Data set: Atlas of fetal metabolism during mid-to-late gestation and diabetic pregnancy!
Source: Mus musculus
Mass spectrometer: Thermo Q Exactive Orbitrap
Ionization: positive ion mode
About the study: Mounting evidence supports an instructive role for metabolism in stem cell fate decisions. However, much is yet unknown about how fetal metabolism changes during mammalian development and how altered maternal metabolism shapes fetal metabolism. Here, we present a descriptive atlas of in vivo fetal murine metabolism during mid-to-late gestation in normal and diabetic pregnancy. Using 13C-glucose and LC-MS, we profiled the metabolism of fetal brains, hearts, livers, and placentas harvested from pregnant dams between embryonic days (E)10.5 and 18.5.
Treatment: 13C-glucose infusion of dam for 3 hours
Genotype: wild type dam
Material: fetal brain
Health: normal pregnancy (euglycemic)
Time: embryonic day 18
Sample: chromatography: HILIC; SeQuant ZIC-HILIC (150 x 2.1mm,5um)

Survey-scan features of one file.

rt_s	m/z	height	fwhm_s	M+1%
14	136.1044	4.7e3	13	-
21	213.0637	4.7e3	27	-
24	232.1896	5.3e3	27	-
24	452.3921	4.3e3	27	-
28	212.1778	2.1e4	24	-
31	319.1648	4.8e3	27	-
35	154.9895	4.5e4	13	-
35	196.0159	1.9e4	17	-
35	82.0528	4.7e3	24	-
35	298.2725	4.7e3	44	-
38	212.0632	5.3e4	20	-
38	421.1975	4.9e3	51	-
38	224.0905	4.6e3	31	-
41	212.1337	1.5e4	47	-
41	252.0240	5.9e3	44	-
41	371.3136	5.4e3	44	-
41	366.2083	4.7e3	31	-
45	199.0958	5.5e3	44	-
45	190.1158	4.5e3	44	-
45	268.1025	4.4e3	31	-
48	171.1034	5.8e3	27	-
48	240.1217	5.1e3	58	-
48	104.0669	5.0e3	31	-
51	271.1649	5.3e3	37	-
51	211.1431	4.7e3	31	-
51	153.0500	3.8e3	30	-
55	234.0359	6.9e3	24	-
55	171.1047	6.3e3	31	-
55	230.1165	5.0e3	24	-
58	212.0542	1.4e4	37	-
58	171.1847	1.1e4	65	-
58	645.1226	5.7e3	61	-
58	164.0910	5.4e3	31	-
58	174.1481	4.9e3	37	-
58	170.0804	3.9e3	24	-
62	212.1167	1.6e4	34	-
62	215.1565	4.8e3	27	-
62	205.1426	4.5e3	30	-
65	155.0696	5.6e3	44	-
65	247.2256	5.6e3	34	-
65	204.1587	5.4e3	61	-
65	198.1481	5.2e3	20	-
69	211.8480	6.6e3	44	-
72	135.1163	7.2e3	41	-
72	370.1842	6.2e3	55	-
75	194.1531	6.7e3	20	-
79	212.0629	6.6e4	27	-
79	157.1692	1.5e4	51	-
85	637.3000	1.6e5	12	-
88	536.1638	1.9e5	21	-
91	71.0845	2.1e5	30	-
91	740.5179	1.8e5	21	-
91	81.1698	1.7e5	24	-
91	163.1474	1.6e5	30	-
91	86.9510	1.5e5	24	-
94	84.6199	2.1e5	27	-
94	78.5032	1.9e5	27	-
94	577.5632	1.9e5	27	-
94	81.0692	1.7e5	24	-
94	78.2793	1.6e5	30	-
94	746.6013	1.5e5	24	-
94	81.6177	1.2e5	24	-
97	746.5655	1.8e5	21	-
97	256.3056	1.7e5	30	-
97	364.3404	1.6e5	18	-
97	128.1065	1.5e5	36	-
100	343.2578	2.0e5	18	-
100	614.4790	2.0e5	18	-
100	579.5421	1.9e5	21	-
100	268.2622	1.3e5	21	-
100	199.1683	1.3e5	21	-
103	480.3064	1.5e5	18	-
103	214.1793	1.4e5	18	-
106	135.1162	1.8e5	24	-
106	158.1533	1.4e5	15	-
109	309.2257	1.9e5	18	-
109	388.2524	1.9e5	15	-
109	209.1528	1.3e5	21	-
109	224.1633	1.3e5	18	-
112	149.1166	1.7e5	12	-
115	155.1059	1.9e5	40	-
115	210.1479	1.7e5	27	-
115	198.1481	1.4e5	21	-
118	215.1744	2.0e5	12	-
118	231.1693	2.0e5	12	-
118	221.1689	1.5e5	18	-
118	219.1119	1.3e5	9	-
118	220.1532	1.3e5	12	-
118	226.1427	1.2e5	21	-
118	151.1112	7.8e4	21	-
118	433.3293	7.6e4	22	-
121	192.1778	2.0e5	19	-
121	138.1271	1.6e5	12	-
121	158.1169	1.5e5	34	-
121	139.1111	1.4e5	12	-
121	216.1585	1.3e5	18	-
121	217.1537	1.2e5	24	-
121	218.1377	1.2e5	19	-
121	186.1116	1.2e5	12	-
121	125.0957	1.2e5	24	-
